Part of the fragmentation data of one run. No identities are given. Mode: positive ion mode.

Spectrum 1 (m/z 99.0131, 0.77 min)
main peaks: 80.0109,81.9607,87.0038,88.9533,96.0096,97.0117,97.0294.

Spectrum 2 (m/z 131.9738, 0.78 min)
main peaks: 86.0977,103.0548,111.0191,113.0559,113.9606,116.0729,120.0231,120.0514,129.0346,131.9712.

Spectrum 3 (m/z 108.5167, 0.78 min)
main peaks: 87.0012,90.9461,106.0327.

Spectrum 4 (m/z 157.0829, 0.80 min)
main peaks: 157.0824. other peaks: 97.0725,102.0868,104.0444,106.9909,110.0633,111.0380,112.0920,143.0078.

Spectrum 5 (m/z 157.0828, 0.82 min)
main peaks: 157.0824. other peaks: 95.9770,97.1021,102.0910,111.0717,112.1512,115.0815,123.0409,124.0728.

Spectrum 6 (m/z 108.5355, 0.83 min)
main peaks: 74.8997,74.9961,87.0023,88.0204,98.0131,100.0288.

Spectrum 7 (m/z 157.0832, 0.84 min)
main peaks: 95.9712,132.0236,139.9555,141.0843,157.0816. other peaks: 83.0859,99.0411,106.9911,112.0922,115.0815.

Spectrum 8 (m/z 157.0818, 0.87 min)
main peaks: 157.0832. other peaks: 83.0894,110.0714,111.0798,114.0196,114.9747,124.9998,135.0394,141.0934,141.9637.

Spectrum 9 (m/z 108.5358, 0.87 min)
main peaks: 97.0020,97.9900,107.0196. other peaks: 96.0099.

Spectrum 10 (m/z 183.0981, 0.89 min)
main peaks: 97.9698,141.9585,159.9679,177.9768,183.0967. other peaks: 110.1077,119.0818,151.0651,165.1671,170.0517.

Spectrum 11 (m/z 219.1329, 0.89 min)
main peaks: 77.0410,125.9907,170.0206,173.1331,180.0236,183.1075,191.0707,197.0070,205.0421,219.1295.

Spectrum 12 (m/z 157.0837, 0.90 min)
main peaks: 157.0816. other peaks: 90.9119,97.0058,97.0637,112.0815,114.0939,115.0770,123.1663,139.0348,139.0770.

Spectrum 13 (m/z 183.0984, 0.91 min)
main peaks: 97.9675,113.9586,141.9555,159.9680,177.9817,183.0974. other peaks: 101.0110,123.0791,131.9743,140.0774.

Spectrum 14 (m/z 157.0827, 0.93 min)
main peaks: 157.0816. other peaks: 101.0731,111.0799,111.9635,112.0879,124.9977,127.0373,130.9749,134.0250,139.0772.

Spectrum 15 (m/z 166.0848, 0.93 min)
main peaks: 120.0810,144.0014,166.0873. other peaks: 97.9937,121.0841,130.9635,145.0189,149.0879,150.0667,151.0409.

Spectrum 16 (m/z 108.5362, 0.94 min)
main peaks: 79.0165,96.0061,99.0786.

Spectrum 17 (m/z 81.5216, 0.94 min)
main peaks: 79.0174.

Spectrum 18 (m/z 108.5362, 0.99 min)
main peaks: 87.0031,97.0275,97.5117,98.5117,99.5103. other peaks: 98.6634,100.3449.

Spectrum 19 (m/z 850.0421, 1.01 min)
main peaks: 248.0774,354.4271,372.9793,380.4644,412.8957,522.1279,541.5651,710.5066,807.9916,850.0439.

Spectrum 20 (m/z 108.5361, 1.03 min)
main peaks: 87.0050,89.5064,97.5165,98.5120,100.0366.

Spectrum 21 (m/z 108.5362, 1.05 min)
main peaks: 84.9791,89.5129,90.9423,98.5121. other peaks: 86.2851,100.3628.

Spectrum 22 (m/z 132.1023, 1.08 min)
main peaks: 97.0314,98.9836,106.8881,113.0559,113.9649,114.0536,114.1050,115.0877,116.0687,122.0175.

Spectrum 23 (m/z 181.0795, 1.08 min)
main peaks: 97.9688,122.0658,131.9755,136.0787,139.0771,141.9555,158.9686,159.9692,160.0646,181.0833.

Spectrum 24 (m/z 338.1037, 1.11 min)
main peaks: 167.0736,169.0662,202.0729,205.0910,237.0625,241.0520,258.1182,277.2060,306.1707,336.1771.

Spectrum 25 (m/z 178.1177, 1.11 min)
main peaks: 77.0341,109.0611,114.9471,131.0682,136.0724,138.0313,141.0841,160.9612,167.0556,176.1139.

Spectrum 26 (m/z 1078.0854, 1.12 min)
main peaks: 157.0807. other peaks: 158.0861,175.0993,451.2817,486.4295,534.7071,700.4578,773.3945,827.5824,927.9517.

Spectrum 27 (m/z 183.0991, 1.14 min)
main peaks: 97.9676,113.9590,141.9569,159.9698,165.0887,183.0966. other peaks: 84.9587,85.0247,131.9668,142.9629.

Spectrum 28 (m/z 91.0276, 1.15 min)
main peaks: 79.0201,80.5468,88.0217.

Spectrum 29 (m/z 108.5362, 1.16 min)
main peaks: 87.0050,96.0117,98.0205.

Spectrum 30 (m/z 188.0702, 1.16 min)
main peaks: 146.0622,188.0678. other peaks: 99.0488,104.0525,127.0754,137.0218,143.0720,144.0848,158.0514,169.1237.

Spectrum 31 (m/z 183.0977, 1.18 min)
main peaks: 97.9694,113.9613,139.0740,141.9558,149.0442,159.9689,160.9696,183.0994. other peaks: 156.1403,177.9871.

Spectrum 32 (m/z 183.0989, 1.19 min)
main peaks: 97.9702,113.9628,136.1206,141.9577,148.1236,157.9716,159.9714,183.0985. other peaks: 155.1075,166.0475.

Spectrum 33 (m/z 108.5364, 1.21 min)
main peaks: 86.0157,86.9995,97.0293,98.0109. other peaks: 90.9479.

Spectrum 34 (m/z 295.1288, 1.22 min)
main peaks: 120.0818,149.0635,154.1298,183.0989,200.0769,212.9708,218.0720,232.0813,234.9855,235.0348.

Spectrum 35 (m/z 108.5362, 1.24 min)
main peaks: 87.0060,98.5144,99.5322. other peaks: 97.0255,98.6180.

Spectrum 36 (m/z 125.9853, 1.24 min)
main peaks: 84.9571,88.0221,88.9834,99.0726,110.9689,115.0472,116.0023.

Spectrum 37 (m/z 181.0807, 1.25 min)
main peaks: 111.0652,113.9558,139.9655,141.9596,151.0335,152.0564,159.9677,171.0357,177.9812,181.0836.

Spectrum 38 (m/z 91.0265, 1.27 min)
main peaks: 76.0689,88.0214,89.4717.

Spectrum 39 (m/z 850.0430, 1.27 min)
main peaks: 312.0777,371.9747,431.9798,479.2194,543.9417,544.9484,583.4779,623.5467,675.9818,807.9962.

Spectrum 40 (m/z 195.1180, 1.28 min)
main peaks: 82.0256,135.0441,136.0712,166.0319,167.1274,172.9728,176.1428,192.0361,195.1170. other peaks: 107.0772.

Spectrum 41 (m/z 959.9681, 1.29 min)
main peaks: 175.0706,254.1223,321.8876,435.0461,497.7676,547.5399,596.9848,649.1996,714.1993,822.1541.

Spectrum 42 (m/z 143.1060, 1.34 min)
main peaks: 83.0225,84.9600,85.0616,97.1021,102.9710,125.0200,125.0928,125.9834,140.0354,143.1044.

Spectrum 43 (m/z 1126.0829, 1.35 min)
main peaks: 188.0652,205.0969,921.9977. other peaks: 158.1388,206.0868,344.9777,430.9633,690.9528,912.3115,922.0677.

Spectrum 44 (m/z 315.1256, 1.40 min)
main peaks: 139.0046,149.0588,151.0654,183.0128,183.0370,187.0309,229.0391,250.0636,252.0290,265.0046.

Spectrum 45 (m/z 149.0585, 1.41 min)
main peaks: 113.9624,115.0771,122.0198,130.0076,149.0614. other peaks: 103.0391,105.0343.

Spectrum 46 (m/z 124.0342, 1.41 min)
main peaks: 91.0253,97.0373,97.0647,100.0322,109.0383,120.0471.

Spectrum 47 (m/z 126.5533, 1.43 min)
main peaks: 81.0760,84.9571,99.0449,102.9705,124.0505. other peaks: 110.9752,116.9097.

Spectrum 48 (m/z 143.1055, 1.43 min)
main peaks: 84.9606,97.0991,102.0668,107.0882,113.0369,125.0935,125.9834,132.0394,133.0533,143.1022.

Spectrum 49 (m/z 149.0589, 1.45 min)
main peaks: 84.9589,97.9952,122.0175,130.9702,131.9298,132.0013,134.0526,135.0533,139.0607. other peaks: 128.0115.

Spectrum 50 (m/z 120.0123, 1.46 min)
main peaks: 79.9664,84.9571,93.0721,96.9941,102.9664,120.0089.

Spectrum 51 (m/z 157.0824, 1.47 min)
main peaks: 117.0044,125.0066,133.9744,139.1147,145.0620,157.0834. other peaks: 90.9462,132.9548,134.0412,141.0965.

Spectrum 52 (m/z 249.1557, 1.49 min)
main peaks: 115.0921,136.0721,183.0936,197.1134,202.0278,203.0095,216.1217,228.0025,230.2291,232.0697.

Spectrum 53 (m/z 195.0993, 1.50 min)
main peaks: 87.0755,89.0622,121.1059,126.0981,135.0454,136.0744,154.0906,165.0627,172.0331,179.0305.

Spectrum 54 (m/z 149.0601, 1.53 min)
main peaks: 84.9626,90.8987,97.9893,105.0322,107.0493,122.0197,131.0021,132.0055,132.0417,149.0578.

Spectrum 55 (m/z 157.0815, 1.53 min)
main peaks: 157.0842. other peaks: 94.0701,97.0627,116.9773,118.0279,121.1145,139.0724,142.0632.

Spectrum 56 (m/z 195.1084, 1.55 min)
main peaks: 83.0224,132.0097,135.0995,136.0706,141.0014,159.0350,167.0092,179.1207,186.0966,195.1049.

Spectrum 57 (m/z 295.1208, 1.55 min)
main peaks: 101.0251,146.0644,159.0526,166.0882,183.0978,184.0926,207.1340,224.9239,248.1119,273.1366.

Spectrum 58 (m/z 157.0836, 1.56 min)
main peaks: 93.0780,106.9910,127.9981,141.0936,145.0429,146.0381,151.9830,153.9622,155.0420,157.0826.

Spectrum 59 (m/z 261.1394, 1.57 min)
main peaks: 86.0582,109.0616,132.1025,143.1030,170.0597,183.1070,198.1122,217.0783,220.0702,228.0324.

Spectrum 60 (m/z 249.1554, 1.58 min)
main peaks: 136.0742,162.0121,170.9267,177.0940,185.0408,185.0651,201.9882,203.0717,204.1382,244.9534.

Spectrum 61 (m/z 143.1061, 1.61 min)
main peaks: 84.9589,95.0831,97.0980,107.0875,107.1040,114.0876,122.0373,125.0927,125.9825,143.1078.

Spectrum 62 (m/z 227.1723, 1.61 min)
main peaks: 85.1056,114.0923,118.0882,121.0642,150.0676,151.0751,183.1168,184.9658,202.0361,204.9540.

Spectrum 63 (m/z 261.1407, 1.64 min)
main peaks: 86.0987,130.0460,155.0171,189.1490,198.1108,213.0899,215.1581,217.0977,234.0643,261.1404.

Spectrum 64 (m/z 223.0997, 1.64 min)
main peaks: 114.9811,159.9639,183.0933,199.0548,199.1333,200.9722,205.0792,205.9969,207.1054,223.0983.

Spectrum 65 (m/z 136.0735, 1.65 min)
main peaks: 93.0684,136.0729. other peaks: 114.9578,118.9390,127.0262.

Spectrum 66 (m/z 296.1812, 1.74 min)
main peaks: 183.1011,184.1036. other peaks: 120.0820,121.0817,126.1204,136.0741,157.0957,224.0960,228.9187,279.1323.

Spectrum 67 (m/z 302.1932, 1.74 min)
main peaks: 99.0786,107.0629,111.1135,141.0912,173.0513,200.0125,243.0530,245.0716,263.0783,302.1919.

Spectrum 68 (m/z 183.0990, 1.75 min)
main peaks: 159.9676,183.0995. other peaks: 97.9703,99.0469,113.9616,141.9599,159.0302,161.0798,165.0843,179.9768.

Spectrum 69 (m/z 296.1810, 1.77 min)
main peaks: 183.1002. other peaks: 114.0932,125.0932,139.0817,150.0724,173.0877,183.1444,251.9592,261.1127,277.1096.

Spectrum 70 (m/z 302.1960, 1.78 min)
main peaks: 102.0874,116.0732,137.0552,145.0642,167.0194,172.0611,174.0200,181.0493,188.1333,302.1961.

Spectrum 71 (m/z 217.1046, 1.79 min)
main peaks: 99.1081,108.0854,129.0504,145.0355,155.0690,183.0959,199.0996,205.2187,206.0653,217.1011.

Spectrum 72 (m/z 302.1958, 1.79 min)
main peaks: 102.0914,116.0665,123.1108,128.1104,138.0568,152.0550,203.0148,245.0776,257.2627,302.1944.

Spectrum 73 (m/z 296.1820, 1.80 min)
main peaks: 120.0797,183.0993. other peaks: 91.0560,121.0335,122.0701,139.0489,180.0744,182.9588,246.0838,257.2500.

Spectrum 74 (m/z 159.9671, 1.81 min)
main peaks: 84.0142,100.9891,115.9744,118.0471,122.0438,125.9819,138.0428,139.0372,141.9518,159.9695.

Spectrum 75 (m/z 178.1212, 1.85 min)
main peaks: 81.0688,113.1067,119.0461,120.0471,136.0720,136.9590,149.0127,178.1221. other peaks: 150.0141,160.9713.

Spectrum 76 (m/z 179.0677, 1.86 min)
main peaks: 95.1024,104.9364,119.0472,122.0613,125.0976,137.9844,147.9782,150.0359,162.0271,163.1246.

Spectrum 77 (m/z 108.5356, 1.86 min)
main peaks: 85.5223,87.0026,97.5116,98.5104. other peaks: 88.5058,96.0099,99.9947,100.2971.

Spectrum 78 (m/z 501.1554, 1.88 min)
main peaks: 133.0990,217.0722,238.1163,286.0492,288.1105,331.1223,363.0604,390.8993,424.9263,461.1711.

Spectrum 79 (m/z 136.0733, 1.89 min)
main peaks: 103.0209,123.0782,125.0488,133.1450,136.0737. other peaks: 134.1355.

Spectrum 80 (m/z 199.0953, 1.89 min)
main peaks: 108.0835,114.9726,140.0535,159.9690,176.0110,176.9617,181.0762,183.1042,183.1499,196.0040.

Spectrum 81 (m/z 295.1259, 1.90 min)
main peaks: 119.0495,136.0781,166.0939,181.0849,183.0895,186.9954,204.9313,219.0391,249.0146,295.1299.

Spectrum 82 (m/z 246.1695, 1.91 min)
main peaks: 86.0933,101.0592,119.0452,120.8391,132.0250,181.0469,181.1085,202.0843,210.1463,212.0352.

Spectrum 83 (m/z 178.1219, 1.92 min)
main peaks: 117.0431,128.9490,136.0788,136.0997,141.0842,142.0397,149.0055,150.0151,157.1008,178.1241.

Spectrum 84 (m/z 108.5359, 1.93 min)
main peaks: 79.0555,87.0057,87.0959,90.9500,96.0062,99.0154,104.0182. other peaks: 99.1242.

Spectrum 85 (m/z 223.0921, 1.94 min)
main peaks: 178.0557,223.0921. other peaks: 100.1202,147.1502,157.0062,163.0695,175.8741,187.0990,189.0591,204.9885.

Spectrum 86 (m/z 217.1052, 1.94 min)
main peaks: 87.9533,93.0665,111.0842,112.0901,139.1102,144.0845,165.0807,197.0130,200.0999,217.1030.

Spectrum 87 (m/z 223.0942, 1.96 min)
main peaks: 223.0919. other peaks: 107.0836,109.0696,154.9011,163.0768,177.1260,190.1103,191.0983,200.0803,207.1316.

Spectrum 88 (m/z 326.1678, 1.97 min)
main peaks: 98.9758,127.1115,156.0772,189.0456,199.1675,209.1334,226.1065,261.0684,280.1742,326.1711.

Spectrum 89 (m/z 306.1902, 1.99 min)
main peaks: 125.0977,146.0832,182.1156,214.1331,231.1075,234.0299,246.1722,263.3309,306.1902. other peaks: 207.1427.

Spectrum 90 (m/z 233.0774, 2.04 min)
main peaks: 113.9624,133.1015,151.1093,163.0486,173.0822,181.1004,216.1099,217.0988,221.0798,231.0652.

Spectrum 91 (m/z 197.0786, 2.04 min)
main peaks: 106.9909,109.0944,125.1267,138.0803,151.0312,173.9757,181.0867,181.9387,184.0280,197.0765.

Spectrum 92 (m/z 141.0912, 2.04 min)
main peaks: 82.0310,97.0678,97.9677,99.0073,106.0349,113.1023,113.9603,121.9715,131.9778,141.0895.

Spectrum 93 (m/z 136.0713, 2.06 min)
main peaks: 136.0729. other peaks: 115.0003,126.0466.

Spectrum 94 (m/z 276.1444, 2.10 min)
main peaks: 116.0331,117.0323,119.0907,132.0007,162.0376,186.1158,240.0623,243.1605,260.1407,276.1448.

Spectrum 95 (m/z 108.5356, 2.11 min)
main peaks: 87.0087,98.5122. other peaks: 76.3431,89.5205,97.9913.

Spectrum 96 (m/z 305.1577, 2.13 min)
main peaks: 137.0610,244.0456,259.0706,305.1535. other peaks: 162.9927,176.0742,188.0598,264.1766,265.0821,274.1001.

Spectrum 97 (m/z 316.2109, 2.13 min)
main peaks: 102.0888,105.0314,116.0515,119.0321,149.0578,169.0553,197.0741,208.2571,217.0284,249.0710.

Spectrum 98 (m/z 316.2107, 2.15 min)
main peaks: 87.0438,123.1187,132.0964,144.0795,149.0569,159.0594,176.0885,216.1196,232.0783,294.9872.

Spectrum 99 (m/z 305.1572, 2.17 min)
main peaks: 305.1557. other peaks: 109.0694,118.0819,137.0557,138.0569,155.1063,246.0372,280.1593,280.1893,283.0616.

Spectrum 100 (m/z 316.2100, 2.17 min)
main peaks: 149.0613,316.2101. other peaks: 102.0889,136.0648,149.0879,167.0678,182.0593,217.1232,255.1215,255.1723.

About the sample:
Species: Homo sapiens
Mass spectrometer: maXis
Study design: Forensic study of skin chemistry from swabs of volunteers' hands (fingers and palm) and of their personal objects such as phones, keys and wallets. Samples come from many healthy volunteers, analysed by LC-MS/MS.
Clinical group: healthy
Material: skin swab, index finger
Extract: ethanol-water (1:1)
Method: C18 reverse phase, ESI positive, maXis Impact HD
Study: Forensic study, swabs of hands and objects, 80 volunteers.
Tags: Forensic, Objects, Human habitat, Hands, Skin, Swab
Accession: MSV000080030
